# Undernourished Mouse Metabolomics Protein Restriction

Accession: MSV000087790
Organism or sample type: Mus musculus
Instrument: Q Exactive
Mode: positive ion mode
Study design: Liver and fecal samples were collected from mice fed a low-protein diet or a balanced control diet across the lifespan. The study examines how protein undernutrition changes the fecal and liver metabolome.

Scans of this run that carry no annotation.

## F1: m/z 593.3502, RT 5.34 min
593.3497 75
469.2711 9
468.2624 13
345.1819 3
344.1820 100
343.1745 50
285.1679 34
283.1518 7
271.1523 9
270.1441 6
269.1357 5
225.1449 9
224.1363 2
212.1368 10
211.1289 15
180.1071 4
164.0752 12
136.0794 12
121.0919 4
120.0843 2
83.0878 3
55.0560 4

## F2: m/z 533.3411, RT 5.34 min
498.3000 9
480.2907 77
462.2796 46
355.2734 6
337.2618 16
319.2509 7
213.1695 7
208.0701 6
199.1542 8
161.1369 9
159.1213 12
147.1211 9
145.1052 7
133.1051 7
126.0255 100
119.0890 10
108.0143 6
107.0887 7
105.0729 10
95.0882 8
93.0726 9
81.0723 7

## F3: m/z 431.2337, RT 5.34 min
414.2058 20
396.1953 5
289.1874 14
276.1336 5
271.1768 6
264.1329 7
222.0849 2
191.1122 18
177.0958 3
151.0796 100
126.0255 34
123.1203 3
123.0842 8
95.0879 7
93.0727 2
81.0720 6
69.0719 5
67.0561 2

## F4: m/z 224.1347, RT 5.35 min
224.1342 100
200.9779 3
165.0593 34
161.1874 1
159.9733 3
155.9790 4
141.9622 2
131.9780 1
121.0682 22
119.0524 7
113.9668 4
105.0476 3
103.0572 2
95.0517 5
93.0725 68
91.0568 20
79.0564 20
77.0407 3
60.0826 10
58.0670 14
53.0403 3

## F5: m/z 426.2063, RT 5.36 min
426.2061 27
301.1883 30
283.1769 11
273.1921 5
217.1288 4
208.0699 7
205.1280 6
203.1124 27
189.0965 9
177.0961 9
165.0957 100
149.1005 10
137.1001 11
126.0256 11
125.0997 5
119.0890 5
109.1042 7
107.0886 4
93.0725 7
81.0722 5
67.0563 5
55.0560 4

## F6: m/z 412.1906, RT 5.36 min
412.1880 16
287.1721 48
277.2236 9
269.1607 21
259.1764 16
208.0701 11
191.1112 19
189.0963 53
177.0961 28
175.0802 7
151.0796 100
149.1000 7
135.0839 8
126.0256 27
123.0839 12
119.0889 7
109.1044 10
107.0884 7
105.0729 7
95.0880 15
81.0721 11
67.0562 14

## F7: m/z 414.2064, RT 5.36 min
414.2043 4
289.1876 9
276.1341 5
271.1769 7
264.1338 5
203.1124 2
191.1120 18
177.0961 4
151.0796 100
126.0255 30
123.1201 3
123.0839 10
95.0882 8
81.0721 3
69.0719 6
67.0562 3

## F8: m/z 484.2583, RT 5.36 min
484.2564 3
413.3123 3
359.1700 100
331.1743 28
313.1633 3
303.1792 7
299.1472 6
271.1519 16
253.1405 4
211.1284 4
198.1212 5
194.0866 4
180.1069 16
166.0912 13
164.0746 4
152.0751 17
148.0800 3
124.0796 3
110.0632 13
108.0839 3
95.0883 3
81.0722 5

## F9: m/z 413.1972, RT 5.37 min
413.1979 67
288.1785 16
270.1655 8
191.1122 21
190.1012 8
189.0964 14
181.0450 8
178.0681 8
177.0959 7
164.0880 6
162.0718 8
152.0829 11
151.0796 100
150.0721 12
135.0846 8
126.0256 41
123.0840 11
109.1043 10
95.0880 18
93.0725 7
69.0719 8
67.0562 10

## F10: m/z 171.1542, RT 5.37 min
171.1540 100
153.1316 4
149.1557 3
148.9809 12
134.1470 4
130.9700 6
125.0997 5
113.0630 5
111.0838 15
109.1043 8
107.0887 4
100.1148 5
89.9422 6
89.0734 73
83.0878 28
72.0464 95
67.0563 3
55.0561 22

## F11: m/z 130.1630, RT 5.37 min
130.1627 100
113.9668 3
101.8611 2
96.0121 2
93.8663 1
88.1145 48
87.0065 16
85.0672 3
84.0830 5
78.0007 3
74.0984 9
74.0256 7
72.9391 1
57.0717 7

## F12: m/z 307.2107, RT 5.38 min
307.2104 21
289.1992 4
247.1873 18
182.1228 100
164.1117 15
136.1160 2
126.0950 8
122.0999 79
119.0892 2
110.1000 2
108.0838 3
105.0729 2
83.0878 12
55.0560 10
55.0196 2

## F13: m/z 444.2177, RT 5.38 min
426.2053 31
301.1885 31
283.1769 12
273.1931 5
273.1571 5
208.0696 7
205.1276 5
203.1125 20
189.0961 6
177.0964 7
165.0956 100
149.1001 8
145.1054 4
137.0997 15
126.0254 14
125.0994 5
121.1044 6
109.1043 7
97.1040 6
91.0570 4
67.0561 6
55.0560 7

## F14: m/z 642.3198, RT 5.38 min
642.3203 10
517.2318 24
470.8970 2
459.8661 2
224.0975 4
206.0869 60
188.0760 3
180.1068 8
178.0918 3
166.0911 4
162.0959 100
160.0804 3
148.0802 4
138.0951 3
134.0998 2
132.0845 5
124.0794 9
120.0838 10

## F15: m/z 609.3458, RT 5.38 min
591.3304 3
484.2579 8
466.2479 2
317.1571 3
304.1829 2
303.1786 50
287.1467 3
182.0863 2
181.1100 3
180.1069 100
164.0753 7
138.0953 7
136.1161 3
136.0793 2
124.0793 23
121.0919 2
120.0838 4
96.0835 3

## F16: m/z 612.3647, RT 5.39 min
498.3027 4
480.2915 8
462.2795 13
337.2614 6
319.2514 3
305.1916 4
304.1823 9
303.1788 21
227.1498 2
213.1695 2
209.1380 4
208.0702 3
199.1534 3
181.1105 24
180.1069 100
159.1212 3
138.0952 6
126.0257 12
124.0792 10
120.0842 3
107.0883 2
83.0880 3

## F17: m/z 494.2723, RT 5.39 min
476.2592 54
458.2459 10
351.2414 31
333.2303 47
315.2189 13
209.1386 100
195.1230 10
183.1220 15
173.1012 11
169.1059 12
157.1057 11
155.0898 17
143.0889 9
126.0254 60
123.0839 11
119.0888 13
107.0884 10
93.0725 17
81.0720 17
79.0563 9
67.0562 9
55.0562 10

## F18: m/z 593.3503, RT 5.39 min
593.3492 90
469.2705 10
468.2620 12
345.1825 4
344.1822 100
343.1743 48
285.1676 31
283.1514 4
271.1510 7
270.1440 6
269.1349 5
225.1449 12
212.1366 9
211.1287 17
180.1068 6
164.0753 14
136.0795 10
121.0923 4
108.0841 3
83.0879 4
55.0562 3

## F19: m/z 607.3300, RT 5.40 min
482.2427 10
359.1707 4
347.1666 3
315.1424 3
303.1788 42
303.1438 2
287.1477 2
182.0868 3
180.1070 100
166.0905 2
164.0755 8
138.0952 7
136.0797 4
124.0792 16
122.0636 2
121.0921 2
120.0841 5

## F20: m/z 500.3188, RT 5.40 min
464.2956 100
339.2768 14
208.0702 9
173.1375 7
161.1371 10
159.1211 8
147.1208 14
145.1052 8
135.1207 15
133.1052 13
126.0255 58
121.1047 16
119.0890 17
109.1042 14
107.0886 16
105.0729 16
95.0882 12
93.0724 17
91.0566 9
81.0720 16
79.0564 9
67.0562 7

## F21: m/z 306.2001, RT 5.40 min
181.1108 14
180.1066 11
123.0840 8
113.0629 100
111.0835 17
101.0625 19
97.0675 25
91.0560 7
81.0721 6
79.0565 10
71.0511 9
67.0562 15
59.0510 10

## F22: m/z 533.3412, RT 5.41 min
498.3061 8
480.2911 93
462.2800 68
355.2736 9
337.2614 20
319.2509 9
213.1696 8
208.0701 10
199.1541 11
159.1212 16
157.1058 11
147.1209 11
145.1053 9
133.1051 8
131.0892 9
126.0256 100
119.0889 10
107.0886 10
105.0728 11
95.0882 10
93.0726 9
81.0723 11

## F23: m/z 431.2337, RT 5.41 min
414.2052 16
396.1957 7
289.1885 15
271.1772 9
264.1334 7
191.1118 22
177.0962 5
162.1175 6
151.0797 100
140.9055 4
126.0256 43
123.0839 12
109.1047 5
105.0727 4
95.0883 14
95.0519 5
81.0721 9
69.0720 8
67.0562 5
55.0560 8

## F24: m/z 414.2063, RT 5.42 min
414.2034 4
289.1881 10
276.1333 4
271.1762 8
264.1344 6
191.1120 16
177.0958 4
151.0796 100
126.0255 31
123.1201 3
123.0840 10
108.0142 2
95.0882 9
81.0723 4
69.0719 6
67.0562 4

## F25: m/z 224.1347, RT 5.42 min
224.1343 100
208.1830 2
200.9773 3
199.8672 2
165.0592 35
159.9729 2
155.9790 3
141.9623 3
121.0683 23
119.0528 7
113.9671 5
105.0474 4
103.0572 3
95.0517 4
93.0725 73
91.0568 19
79.0564 18
77.0407 3
60.0828 8
58.0670 15
53.0404 2

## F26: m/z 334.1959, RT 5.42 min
171.1066 13
169.0910 14
149.0641 18
131.0739 17
123.0839 26
115.0787 22
113.0629 50
111.0837 22
111.0471 14
109.0679 28
101.0626 37
99.0469 21
97.0676 100
95.0883 29
91.0570 24
81.0723 16
79.0564 22
73.0667 13
69.0719 31
59.0511 26
57.0353 21
55.0561 20

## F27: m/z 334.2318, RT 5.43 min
149.0636 19
131.0739 20
123.0838 21
115.0786 20
113.0629 41
111.0835 17
111.0473 15
109.0679 25
101.0626 34
99.0467 22
97.0676 100
95.0883 31
93.0725 17
91.0571 22
85.0671 14
81.0721 20
79.0565 21
69.0718 34
67.0563 16
59.0510 17
57.0353 22
55.0559 14

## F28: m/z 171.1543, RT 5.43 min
171.1539 96
148.9810 11
130.9707 3
125.0995 5
113.0628 6
111.0835 9
93.0724 5
90.9661 4
89.9422 5
89.0735 90
83.0878 32
72.0465 100
69.8925 3
55.0561 20

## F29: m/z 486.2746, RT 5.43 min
486.2746 10
410.4693 4
305.1932 20
293.1934 13
272.1285 4
244.0090 4
216.1513 5
215.1483 4
194.0866 39
180.1069 100
168.1066 26
166.0908 10
152.0748 70
148.0800 4
138.0957 4
134.0639 7
124.0787 4
122.1000 5
120.0839 5
108.0838 11
93.0723 4
83.0874 5

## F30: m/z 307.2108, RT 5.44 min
307.2101 21
289.1984 3
247.1872 19
182.1227 100
164.1116 15
136.1159 2
126.0951 8
122.0998 85
109.0917 2
108.0838 3
105.0728 3
83.0878 13
55.0561 10
55.0196 3

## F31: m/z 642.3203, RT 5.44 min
642.3216 12
517.2322 24
499.2245 4
431.2124 3
430.2084 5
305.1215 5
224.0978 4
216.1077 3
206.0869 59
188.0761 3
180.1074 7
166.0909 11
164.0748 3
162.0958 100
150.0954 3
148.0798 6
136.0795 2
134.1001 4
132.0845 4
124.0791 6
120.0842 10
112.0426 6

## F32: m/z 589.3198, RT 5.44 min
589.3174 100
465.2370 34
464.2301 83
406.7592 8
406.2234 21
348.2163 23
346.2010 88
333.1925 42
318.1700 10
299.1475 17
297.1325 11
278.2583 6
255.2180 7
239.1823 6
211.1280 6
180.1073 8
144.9037 6
137.0633 6
107.0877 6
99.0042 6

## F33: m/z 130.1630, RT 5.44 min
130.1628 100
113.9668 4
112.0793 2
88.1145 46
87.0068 9
85.0672 2
84.0831 4
78.0009 6
74.0985 11
74.0258 8
57.0718 8

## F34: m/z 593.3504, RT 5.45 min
593.3493 90
469.2702 9
468.2614 16
345.1826 4
344.1820 100
343.1747 52
303.1770 5
285.1676 44
283.1526 5
271.1517 11
270.1446 8
269.1355 5
225.1450 13
212.1364 9
211.1289 16
180.1070 12
164.0752 13
136.0795 14
121.0922 4
120.0841 4
83.0877 4
55.0560 4

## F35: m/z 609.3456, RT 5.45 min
591.3310 4
484.2578 13
466.2462 3
317.1577 2
303.1786 46
287.1470 5
182.0862 3
180.1069 100
166.0911 2
164.0751 9
138.0953 8
136.1159 4
136.0796 3
124.0792 23
121.0922 3
120.0842 6
96.0834 3

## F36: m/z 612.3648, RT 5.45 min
487.2762 2
462.2797 3
306.1972 2
305.1938 5
304.1820 7
303.1787 13
181.1104 23
180.1070 100
164.0746 2
138.0951 5
126.0949 2
126.0255 2
124.0794 6
121.0929 2
120.0841 5
83.0880 3
55.0561 2

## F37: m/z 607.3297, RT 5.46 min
482.2434 9
359.1711 6
305.1575 9
303.1784 47
287.1465 6
231.0439 3
202.8603 3
180.1070 100
164.0750 5
162.0956 4
138.0950 8
136.1161 3
124.0795 18
122.0637 4
120.0842 6
110.8623 3
53.8941 3

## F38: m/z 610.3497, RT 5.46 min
485.2595 8
484.2579 7
467.2514 3
304.1830 16
303.1786 29
287.1469 3
182.0865 3
181.1106 18
180.1070 100
165.0778 2
164.0749 8
138.0955 6
136.1159 3
136.0798 3
125.0830 3
124.0793 18
120.0840 4
96.0839 2

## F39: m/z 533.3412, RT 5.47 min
498.3026 9
480.2911 74
462.2804 65
337.2618 20
319.2521 10
213.1698 9
209.1385 9
208.0697 11
199.1538 11
161.1373 8
159.1215 15
157.1057 7
147.1217 9
145.1053 8
133.1048 8
126.0256 100
119.0891 12
107.0885 11
105.0730 13
95.0884 10
93.0725 10
81.0721 10

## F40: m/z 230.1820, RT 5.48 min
213.1531 16
195.1436 100
177.1323 33
149.1367 23
137.9659 4
137.1001 68
135.1205 6
121.1046 26
119.0891 11
111.0835 7
109.1045 23
107.0886 10
105.0726 4
95.0882 5
93.0723 4
85.0673 6
83.0883 5
81.0717 4
69.0721 4
67.0562 6

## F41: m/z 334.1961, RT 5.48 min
171.1064 14
169.0904 12
149.0642 15
131.0739 25
123.0841 19
115.0787 15
113.0630 33
111.0837 18
111.0470 13
109.0679 27
101.0627 38
99.0469 18
97.0676 100
95.0883 31
81.0722 14
79.0565 21
71.0513 13
69.0719 31
67.0561 11
59.0511 18
57.0353 18
55.0561 21

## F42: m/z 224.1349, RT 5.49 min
224.1345 100
200.9779 3
165.0593 36
159.9737 4
155.9793 3
143.0674 1
141.9626 3
121.0682 23
119.0525 7
113.9670 6
105.0476 2
103.0573 2
95.0518 6
93.0726 62
91.0568 18
79.0564 22
77.0450 1
77.0407 2
60.0826 8
58.0670 19
56.9438 2
53.0403 1

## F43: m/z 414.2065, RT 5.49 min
414.2042 2
289.1890 9
276.1339 4
271.1768 6
264.1341 3
203.1121 2
191.1118 17
177.0971 4
151.0798 100
126.0256 28
123.1203 2
123.0842 9
121.1050 3
108.0146 2
95.0881 7
81.0722 4
69.0719 7
67.0562 3

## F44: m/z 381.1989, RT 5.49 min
381.1970 16
336.1389 47
304.1657 9
252.0414 4
211.1213 16
183.1248 6
169.1094 100
168.0374 14
126.0255 69
113.0448 4
109.1039 4
108.0143 5
99.0290 7
95.0882 12
93.0724 4
85.1035 13
85.0130 10
81.0721 10
79.0566 6
69.0716 4
67.0562 9
57.0716 9

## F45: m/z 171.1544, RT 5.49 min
171.1539 100
148.9811 5
113.0627 4
111.0837 7
111.0469 4
100.1147 8
93.0723 6
89.9423 5
89.0734 81
88.0766 4
83.0878 31
72.0464 100
65.0797 4
57.0718 3
55.0561 27

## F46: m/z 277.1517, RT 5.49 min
277.1508 49
259.1396 100
241.1292 29
231.1441 100
226.1050 15
217.1280 29
215.1122 24
213.1334 15
203.1125 22
202.1047 15
189.1328 14
189.0966 42
176.0876 11
175.1173 11
175.0800 9
171.1217 10
165.0956 28
151.0796 11
139.0798 9
93.0725 20
79.0564 9
55.0561 9

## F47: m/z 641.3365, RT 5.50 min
641.3320 36
498.2353 21
432.2242 43
430.2075 34
414.2116 20
412.1960 19
398.2177 16
305.1214 34
303.1776 22
275.1826 19
216.1082 18
206.0870 36
180.1068 48
166.0908 79
162.0958 62
150.0955 52
148.0798 37
124.0793 32
112.0424 100
108.0837 49
106.0681 19
84.0467 30

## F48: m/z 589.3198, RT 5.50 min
589.3182 100
582.6758 5
465.2378 37
464.2311 77
421.2471 5
406.2242 17
405.2148 6
392.2080 12
388.9669 5
374.1990 5
348.2160 20
346.2007 82
333.1921 45
332.1842 7
318.1690 17
301.1622 6
299.1473 14
225.1462 4
211.1292 5
180.1068 6
173.1118 5
137.0638 4

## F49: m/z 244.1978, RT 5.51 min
226.1864 100
208.1738 4
198.1905 4
181.1639 4
180.1800 20
173.1369 5
163.1526 15
123.0839 5
121.1046 10
107.0884 12
97.1040 10
97.0676 4
95.0882 12
93.0724 8
83.0878 18
81.0721 19
79.0562 6
71.0875 4
69.0720 12
67.0563 9
57.0717 6
55.0560 14

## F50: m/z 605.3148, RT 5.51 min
564.1592 13
480.2254 13
307.9306 4
303.1787 36
303.1442 9
301.1630 7
285.1321 7
243.1197 8
225.0092 3
180.1069 100
146.0138 3
140.9144 4
138.0951 10
134.0999 4
124.0792 13
121.0915 4
120.0840 4
119.8327 3
110.0997 4

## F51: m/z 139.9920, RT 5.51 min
120.9513 7
116.9753 100
92.1195 6
77.9135 6
58.0670 11
57.9366 22

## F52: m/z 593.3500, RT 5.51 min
593.3493 80
469.2706 8
468.2617 13
345.1841 4
344.1819 100
343.1745 48
301.1637 3
285.1678 38
283.1520 6
271.1512 10
270.1441 7
269.1359 6
226.1527 3
225.1443 11
212.1364 9
211.1287 14
180.1069 9
164.0753 13
136.0797 14
121.0919 4
83.0878 5
55.0561 4

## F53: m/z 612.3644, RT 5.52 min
498.3024 2
462.2803 4
337.2618 3
306.1974 2
305.1946 6
304.1821 7
303.1790 13
181.1104 23
180.1068 100
164.0751 4
162.0960 2
138.0950 6
126.0255 7
124.0789 5
121.0919 3
120.0841 3
83.0879 3
55.0560 2

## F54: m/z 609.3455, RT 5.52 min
591.3318 16
484.2571 8
466.2434 13
361.1805 5
359.1686 9
347.1677 12
343.1740 7
303.1782 18
299.1456 9
287.1470 8
208.7646 4
180.1070 100
168.0700 4
166.0908 6
164.0752 8
138.0948 9
124.0791 17
120.0838 10
118.0553 5
108.0483 5
70.9768 4

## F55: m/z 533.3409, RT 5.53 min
498.3023 22
480.2907 54
462.2796 100
337.2612 31
319.2511 16
227.1495 13
213.1694 8
209.1381 18
208.0694 11
199.1538 12
185.1377 10
171.1215 8
159.1211 13
157.1056 11
147.1212 7
145.1053 10
133.1046 8
126.0255 75
119.0889 10
107.0885 9
105.0728 11
95.0880 9

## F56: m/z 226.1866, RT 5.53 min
226.1861 93
209.1596 12
180.1794 31
161.9741 76
143.9631 27
140.9996 16
139.9912 20
132.9708 13
121.1047 12
117.9831 100
116.9751 77
115.9674 22
114.9593 44
107.0886 12
97.1039 19
95.0880 16
93.0722 18
83.0876 24
81.0722 17
69.0718 17
57.0717 19
55.0559 22

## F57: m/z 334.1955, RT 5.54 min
171.1063 13
149.0641 20
131.0741 34
123.0838 15
115.0787 21
113.0629 48
111.0837 16
111.0471 17
109.0678 23
101.0626 52
99.0468 20
97.0675 100
95.0882 28
85.0672 13
81.0721 17
79.0564 19
73.0668 13
69.0719 30
67.0562 18
59.0511 18
57.0353 23
55.0560 19

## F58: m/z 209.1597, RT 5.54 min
209.1595 100
183.0943 2
173.1382 2
153.0951 12
149.0647 2
145.0297 2
134.0463 2
125.0997 6
125.0634 4
121.0686 3
111.0470 3
110.0049 2
107.0882 3
106.0445 2
95.0520 2
83.0878 2
83.0513 4
69.0718 2
69.0355 2
68.9992 3
57.0717 25
55.0561 3

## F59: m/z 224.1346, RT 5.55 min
224.1344 100
214.9257 2
200.9772 2
187.9311 2
165.0592 37
159.9735 3
155.9789 2
141.9626 2
121.0683 25
119.0526 7
113.9668 6
105.0472 3
103.0571 3
97.9712 2
95.0519 6
93.0725 58
91.0566 16
79.0564 22
77.0407 2
60.0827 11
58.0670 14
53.0403 1

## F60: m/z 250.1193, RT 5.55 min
250.1190 67
194.0552 14
182.0546 100
167.0309 3
165.0275 10
134.0498 23
69.0719 24

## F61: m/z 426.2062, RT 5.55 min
426.2061 27
301.1882 25
283.1763 11
273.1931 4
208.0700 5
203.1124 25
199.1169 5
189.0962 7
177.0960 7
165.0957 100
149.1000 10
137.0995 10
126.0255 13
121.1044 5
119.0888 5
109.1042 7
107.0884 6
97.1038 5
93.0725 6
81.0721 4
67.0562 4
55.0561 6

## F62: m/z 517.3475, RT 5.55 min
482.3072 12
464.2952 100
463.2845 8
339.2792 8
215.1846 8
208.0697 6
161.1370 6
159.1218 9
147.1210 8
145.1053 6
135.1206 10
133.1049 12
126.0255 52
121.1042 9
119.0889 11
109.1042 6
107.0887 10
105.0726 7
95.0882 12
93.0724 10
81.0721 15
55.0559 7

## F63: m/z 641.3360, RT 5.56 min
641.3349 23
516.2499 21
498.2366 15
432.2256 31
430.2114 19
398.2177 16
308.1220 25
305.1215 18
303.1790 40
280.1256 13
275.1828 16
216.1079 21
206.0866 25
180.1069 100
166.0911 31
162.0959 58
150.0956 37
148.0797 17
138.0951 13
124.0792 41
112.0426 49
108.0840 28
